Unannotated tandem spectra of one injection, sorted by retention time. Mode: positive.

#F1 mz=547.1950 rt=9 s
338.1089 <18%>
337.1044 <100%>
233.0777 <13%>

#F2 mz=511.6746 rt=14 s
388.1087 <6%>
383.1034 <10%>
366.1377 <7%>
365.0977 <8%>
307.0699 <5%>
306.0727 <8%>
305.0717 <28%>
286.0779 <5%>
265.0602 <8%>
264.0630 <13%>
263.0615 <50%>
247.0504 <6%>
246.0517 <8%>
245.0507 <34%>
215.0396 <5%>
204.0867 <46%>
203.0398 <8%>
187.0454 <9%>
186.0760 <23%>
185.0305 <5%>
169.0346 <5%>
168.0652 <36%>
161.0287 <7%>
144.0654 <11%>
143.0188 <5%>
139.0579 <8%>
138.0549 <100%>
126.0549 <12%>

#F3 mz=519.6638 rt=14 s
447.1353 <17%>
381.0682 <5%>
374.1066 <8%>
366.1389 <14%>
322.0522 <5%>
321.0494 <41%>
302.0546 <4%>
297.0495 <6%>
280.0416 <10%>
279.0382 <100%>
276.0791 <5%>
261.0288 <31%>
237.0260 <5%>
219.0178 <9%>
204.0862 <37%>
203.0254 <4%>
201.0058 <4%>
189.0068 <7%>
186.0752 <21%>
177.0063 <6%>
169.0689 <5%>
168.0654 <36%>
158.9967 <7%>
144.0659 <8%>
139.0577 <6%>
138.0551 <68%>
126.0547 <12%>
97.0277 <4%>

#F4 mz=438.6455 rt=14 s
383.1046 <5%>
306.0742 <5%>
305.0716 <16%>
286.0770 <6%>
265.0601 <7%>
264.0642 <10%>
263.0613 <49%>
262.0776 <6%>
247.0486 <7%>
246.0547 <9%>
245.0505 <46%>
215.0387 <6%>
204.0869 <23%>
203.0406 <13%>
197.0291 <6%>
187.0444 <16%>
186.0762 <18%>
185.0289 <8%>
173.0287 <6%>
169.0363 <6%>
168.0656 <28%>
161.0298 <17%>
144.0654 <16%>
143.0198 <12%>
139.0584 <8%>
138.0549 <100%>
126.0547 <16%>
96.0447 <5%>

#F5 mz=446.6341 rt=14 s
374.1077 <5%>
366.1393 <9%>
321.0491 <21%>
297.0500 <5%>
281.0688 <4%>
280.0418 <12%>
279.0385 <100%>
272.0621 <6%>
261.0284 <26%>
237.0277 <10%>
231.0170 <4%>
219.0177 <15%>
204.0866 <25%>
203.0218 <7%>
201.0079 <7%>
200.0447 <5%>
191.0388 <6%>
189.0077 <10%>
186.0746 <18%>
177.0069 <13%>
170.9962 <6%>
168.0655 <29%>
158.9967 <14%>
144.0650 <11%>
138.0547 <79%>
131.1185 <5%>
126.0551 <20%>
98.9763 <4%>

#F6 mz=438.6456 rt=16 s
383.1046 <18%>
305.0726 <23%>
264.0621 <14%>
263.0608 <75%>
257.0517 <11%>
247.0501 <14%>
246.0513 <19%>
245.0514 <57%>
204.0870 <29%>
203.0397 <17%>
200.0436 <19%>
197.0299 <11%>
191.0400 <23%>
187.0448 <28%>
186.0756 <25%>
185.0290 <15%>
183.0500 <15%>
174.0442 <11%>
170.0373 <10%>
169.0346 <12%>
168.0656 <32%>
161.0311 <20%>
144.0651 <20%>
143.0199 <21%>
139.0585 <14%>
138.0552 <100%>
126.0551 <23%>
119.0187 <12%>

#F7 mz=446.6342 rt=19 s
366.1395 <10%>
321.0488 <21%>
281.0416 <8%>
279.0381 <100%>
273.0749 <6%>
261.0290 <28%>
233.0818 <7%>
219.0194 <17%>
204.0876 <24%>
203.0264 <7%>
201.0062 <7%>
200.0432 <7%>
191.0419 <9%>
189.0073 <13%>
186.0762 <22%>
177.0073 <8%>
170.9959 <9%>
168.0660 <25%>
158.9971 <12%>
149.0595 <33%>
144.0665 <16%>
138.0543 <81%>
132.1198 <9%>
132.0764 <23%>
131.1179 <89%>
126.0554 <16%>
114.0912 <20%>
96.0459 <7%>

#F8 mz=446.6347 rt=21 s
338.1097 <10%>
321.0470 <9%>
279.0400 <19%>
261.0272 <9%>
219.0155 <6%>
207.0201 <4%>
204.0863 <8%>
200.0434 <7%>
191.0388 <8%>
189.0033 <5%>
186.0750 <8%>
177.0101 <4%>
170.9947 <6%>
168.0648 <8%>
158.9982 <6%>
150.0632 <9%>
149.0599 <100%>
138.0551 <19%>
137.0461 <6%>
132.1021 <12%>
132.0773 <4%>
131.1186 <11%>
130.0476 <6%>
126.0544 <5%>
105.0319 <9%>
86.0951 <6%>

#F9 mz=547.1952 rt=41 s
338.1077 <19%>
337.1038 <100%>
233.0784 <15%>

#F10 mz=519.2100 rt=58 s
337.1077 <7%>
205.0958 <32%>
189.0743 <11%>
188.0704 <100%>
159.0957 <6%>
149.0611 <7%>
146.0596 <13%>
105.0342 <4%>

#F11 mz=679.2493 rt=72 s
367.1425 <3%>
366.1386 <19%>
365.1346 <100%>
338.1054 <8%>
337.1034 <48%>

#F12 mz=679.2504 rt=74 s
367.1417 <4%>
366.1392 <25%>
365.1349 <100%>
338.1088 <12%>
337.1041 <48%>

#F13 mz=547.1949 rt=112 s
338.1065 <22%>
337.1036 <100%>
233.0766 <10%>

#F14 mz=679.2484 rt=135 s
366.1381 <24%>
365.1339 <100%>
338.1060 <11%>
337.1025 <52%>

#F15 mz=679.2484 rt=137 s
367.1379 <3%>
366.1375 <21%>
365.1341 <100%>
338.1064 <10%>
337.1035 <51%>

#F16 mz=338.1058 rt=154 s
338.1079 <100%>
215.0211 <20%>
197.0101 <24%>
167.0220 <18%>
151.0070 <17%>
149.0119 <22%>
131.0009 <23%>
105.0319 <52%>

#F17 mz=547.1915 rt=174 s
338.1059 <25%>
337.1033 <100%>
233.0774 <15%>

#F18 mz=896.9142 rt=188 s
773.4639 <7%>
772.4625 <25%>
771.4562 <56%>
547.2969 <7%>
546.2931 <31%>
545.2907 <100%>
538.3607 <7%>
520.3498 <8%>
426.2331 <8%>
367.1427 <17%>
366.1378 <87%>
294.1782 <9%>
292.1012 <33%>
275.0955 <11%>
274.0912 <87%>
256.0793 <9%>
205.0892 <8%>
204.0856 <77%>
199.1066 <7%>
197.0433 <11%>
186.0753 <28%>
169.0679 <9%>
168.0647 <76%>
167.0332 <12%>
144.0648 <7%>
139.0570 <8%>
138.0543 <99%>
126.0542 <14%>

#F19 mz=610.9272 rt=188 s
608.7864 <14%>
608.2864 <13%>
588.2707 <18%>
587.7750 <30%>
575.3164 <11%>
549.2978 <10%>
521.1994 <12%>
507.2467 <17%>
506.7441 <41%>
405.7078 <13%>
405.2050 <10%>
366.1371 <15%>
365.1357 <35%>
337.1032 <20%>
292.1018 <14%>
274.0883 <11%>
204.0887 <30%>
199.1808 <21%>
186.0744 <22%>
168.0637 <24%>
167.0331 <14%>
144.0640 <14%>
139.0553 <9%>
138.0542 <100%>
126.0535 <19%>
121.0265 <9%>
97.0282 <11%>
86.0951 <12%>

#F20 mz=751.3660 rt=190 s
547.2963 <6%>
546.2939 <24%>
545.2890 <68%>
538.3592 <4%>
528.2730 <7%>
527.2830 <4%>
520.3435 <5%>
426.2310 <6%>
367.1421 <7%>
366.1375 <37%>
347.1872 <4%>
312.1890 <11%>
294.1804 <9%>
234.1079 <5%>
228.1325 <4%>
227.1765 <5%>
205.0896 <9%>
204.0859 <50%>
199.1797 <8%>
199.1067 <11%>
186.0751 <37%>
181.0967 <5%>
169.0670 <6%>
168.0648 <51%>
144.0644 <9%>
139.0585 <7%>
138.0541 <100%>
126.0549 <19%>

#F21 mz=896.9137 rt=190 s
773.4614 <8%>
772.4653 <24%>
771.4550 <51%>
657.2263 <11%>
546.2927 <39%>
545.2937 <100%>
527.2784 <7%>
520.3441 <10%>
367.1446 <19%>
366.1387 <84%>
312.1835 <10%>
294.1798 <12%>
293.1035 <8%>
292.1006 <31%>
275.0956 <13%>
274.0908 <88%>
256.0772 <7%>
205.0874 <13%>
204.0862 <64%>
197.0424 <11%>
186.0753 <21%>
181.0976 <8%>
168.0661 <75%>
167.0322 <13%>
144.0667 <10%>
139.0583 <9%>
138.0546 <95%>
126.0530 <12%>

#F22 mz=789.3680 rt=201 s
760.4572 <4%>
759.4480 <6%>
657.2353 <4%>
557.3719 <8%>
556.3670 <23%>
533.2812 <8%>
367.1432 <9%>
366.1380 <41%>
331.2055 <24%>
330.2006 <100%>
292.1029 <20%>
275.0914 <9%>
274.0920 <51%>
256.0786 <7%>
205.0870 <7%>
204.0854 <58%>
199.1061 <7%>
197.0428 <10%>
186.0747 <21%>
179.0333 <4%>
171.1133 <6%>
168.0657 <41%>
167.0325 <7%>
144.0649 <5%>
139.0574 <5%>
138.0544 <70%>
126.0557 <5%>
121.0313 <5%>

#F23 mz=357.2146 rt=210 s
357.2169 <5%>
319.0996 <6%>
263.0774 <11%>
250.1510 <6%>
245.0691 <16%>
216.1199 <22%>
202.1062 <15%>
163.0751 <100%>
159.0665 <11%>
149.0605 <8%>
145.0473 <9%>
143.0957 <11%>
123.1192 <8%>
115.0368 <6%>
105.0336 <54%>
102.0907 <7%>
95.0496 <6%>

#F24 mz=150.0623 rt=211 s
106.0375 <8%>
105.0343 <100%>
95.0486 <31%>
78.0443 <4%>
77.0388 <24%>

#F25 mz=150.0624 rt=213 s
106.0379 <5%>
105.0343 <100%>
96.0523 <3%>
95.0488 <19%>
77.0383 <17%>

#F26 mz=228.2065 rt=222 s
215.0216 <43%>
197.0114 <26%>
179.0010 <16%>
163.0270 <3%>
160.9902 <7%>
150.0618 <6%>
149.0592 <76%>
106.0374 <4%>
105.0333 <100%>
95.0485 <9%>
77.0390 <5%>

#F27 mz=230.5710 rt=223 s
216.0254 <6%>
215.0219 <75%>
198.0148 <5%>
197.0115 <50%>
179.0008 <32%>
163.0269 <5%>
160.9906 <15%>
150.0625 <7%>
149.0592 <51%>
106.0365 <10%>
105.0334 <100%>
95.0486 <12%>
77.0388 <8%>

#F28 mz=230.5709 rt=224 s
216.0247 <5%>
215.0217 <65%>
198.0156 <5%>
197.0113 <47%>
180.0046 <3%>
179.0013 <25%>
163.0283 <5%>
160.9908 <12%>
150.0630 <7%>
149.0590 <60%>
106.0371 <11%>
105.0336 <100%>
95.0487 <10%>
77.0386 <6%>

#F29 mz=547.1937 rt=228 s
338.1072 <21%>
337.1033 <100%>
233.0779 <15%>

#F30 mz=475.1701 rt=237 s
435.2923 <4%>
434.2884 <17%>
360.2498 <4%>
301.1502 <4%>
300.1410 <17%>
299.1381 <100%>
284.1144 <5%>
271.1431 <8%>

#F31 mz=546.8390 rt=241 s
338.1062 <19%>
337.1028 <100%>
233.0771 <14%>

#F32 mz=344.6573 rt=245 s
331.1213 <4%>
293.1404 <6%>
269.1592 <19%>
255.1119 <7%>
223.1511 <8%>
219.0875 <5%>
194.0591 <6%>
191.0942 <5%>
185.0816 <5%>
184.0749 <33%>
183.0909 <17%>
179.0946 <5%>
165.0526 <5%>
164.0781 <12%>
163.0751 <79%>
162.0638 <5%>
156.0791 <17%>
136.0747 <14%>
136.0501 <8%>
130.0650 <38%>
123.0434 <5%>
119.0470 <5%>
110.0707 <49%>
107.0489 <27%>
106.0368 <9%>
105.0330 <100%>
91.0551 <4%>
85.0395 <11%>

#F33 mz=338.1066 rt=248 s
338.1074 <100%>
323.2412 <14%>
285.0666 <11%>
267.0522 <23%>
215.0235 <35%>
169.0155 <12%>
163.0769 <11%>
149.0575 <15%>
149.0113 <18%>
131.0028 <17%>
105.0363 <14%>

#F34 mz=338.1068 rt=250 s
338.1055 <100%>
267.0552 <26%>
215.0204 <33%>
197.0100 <34%>
169.0200 <29%>
151.0065 <35%>
149.0565 <36%>
149.0125 <42%>
105.0334 <40%>

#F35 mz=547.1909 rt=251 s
338.1068 <22%>
337.1038 <100%>
233.0772 <13%>

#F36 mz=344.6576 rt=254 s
293.1405 <4%>
269.1566 <7%>
247.0835 <4%>
191.0894 <3%>
188.0721 <3%>
184.0738 <13%>
183.0918 <7%>
165.0562 <3%>
164.0779 <11%>
163.0744 <87%>
156.0822 <8%>
149.0604 <3%>
145.0651 <6%>
136.0752 <4%>
136.0514 <3%>
130.0633 <22%>
123.0424 <4%>
110.0700 <20%>
107.0483 <13%>
106.0374 <7%>
105.0330 <100%>
85.0408 <6%>

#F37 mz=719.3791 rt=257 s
462.2672 <3%>
205.0900 <10%>
204.0861 <100%>
186.0746 <8%>
168.0649 <6%>
144.0649 <3%>
138.0547 <11%>
126.0543 <38%>

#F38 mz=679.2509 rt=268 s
366.1383 <25%>
365.1344 <100%>
338.1066 <11%>
337.1041 <51%>

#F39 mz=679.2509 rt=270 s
366.1390 <18%>
365.1347 <100%>
338.1093 <9%>
337.1035 <46%>

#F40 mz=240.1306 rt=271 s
163.0748 <27%>
106.0368 <10%>
105.0333 <100%>
95.0485 <6%>
77.0387 <4%>

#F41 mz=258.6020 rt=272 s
216.0250 <5%>
215.0220 <42%>
197.0111 <31%>
179.0006 <18%>
164.0792 <5%>
163.0749 <37%>
160.9910 <9%>
106.0369 <9%>
105.0332 <100%>
95.0475 <4%>
77.0382 <3%>

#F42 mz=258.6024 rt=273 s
215.0223 <42%>
211.0276 <4%>
198.0138 <3%>
197.0115 <27%>
179.0009 <15%>
164.0780 <4%>
163.0752 <37%>
160.9907 <9%>
151.0267 <3%>
106.0363 <11%>
105.0332 <100%>

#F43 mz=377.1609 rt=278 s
319.0488 <7%>
314.1007 <5%>
313.0939 <30%>
296.0878 <11%>
295.0845 <57%>
277.0734 <12%>
259.0989 <6%>
258.1008 <100%>
255.0542 <7%>
233.0307 <3%>
216.0266 <5%>
215.0222 <72%>
209.0683 <11%>
207.0559 <6%>
206.0869 <19%>
198.0140 <3%>
197.0832 <23%>
197.0117 <50%>
191.0585 <13%>
189.0442 <4%>
179.0012 <26%>
178.9799 <4%>
173.0460 <4%>
160.9903 <10%>
154.0757 <4%>
149.0599 <14%>
145.0696 <10%>
105.0329 <40%>

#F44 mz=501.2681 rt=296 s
343.1820 <6%>
342.1794 <17%>
301.1507 <4%>
262.1110 <8%>
261.1083 <56%>
211.0848 <3%>
185.0768 <18%>
184.0756 <100%>
183.0922 <12%>
156.0786 <5%>
149.0583 <6%>
130.0654 <5%>
105.0335 <5%>
86.0964 <3%>

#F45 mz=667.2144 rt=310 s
622.0296 <6%>
354.1025 <19%>
353.0980 <100%>
338.1067 <11%>
337.1037 <49%>

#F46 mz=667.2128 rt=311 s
622.0256 <15%>
540.0234 <4%>
354.1006 <16%>
353.0987 <100%>
351.1850 <5%>
338.1054 <14%>
337.1032 <78%>
204.0866 <6%>
168.0663 <5%>
165.0911 <7%>
126.0548 <4%>

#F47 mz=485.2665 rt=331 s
427.1974 <6%>
426.1920 <13%>
409.0527 <12%>
285.0651 <10%>
267.0496 <6%>
215.0251 <13%>
197.0112 <6%>
163.1159 <9%>
162.1119 <100%>

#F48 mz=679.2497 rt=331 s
367.1422 <4%>
366.1397 <17%>
365.1349 <100%>
338.1061 <11%>
337.1035 <52%>

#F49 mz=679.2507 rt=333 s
366.1386 <24%>
365.1353 <100%>
338.1071 <13%>
337.1042 <56%>

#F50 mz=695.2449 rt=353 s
517.3181 <4%>
382.1328 <23%>
381.1287 <100%>
381.0690 <5%>
369.1954 <3%>
338.1079 <5%>
337.1050 <27%>

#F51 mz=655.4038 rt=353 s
443.3522 <4%>
426.3453 <3%>
425.3384 <9%>
341.1931 <19%>
339.1097 <20%>
338.1073 <100%>
337.1049 <95%>
205.1217 <5%>
165.0914 <24%>

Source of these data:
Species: Homo sapiens
Mass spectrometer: maXis
Preparation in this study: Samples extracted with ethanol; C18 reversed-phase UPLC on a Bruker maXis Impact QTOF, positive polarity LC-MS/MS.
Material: feces
Method: C18 RP-UPLC maXis Impact positive mode
Clinical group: healthy late preterm infant
Tags: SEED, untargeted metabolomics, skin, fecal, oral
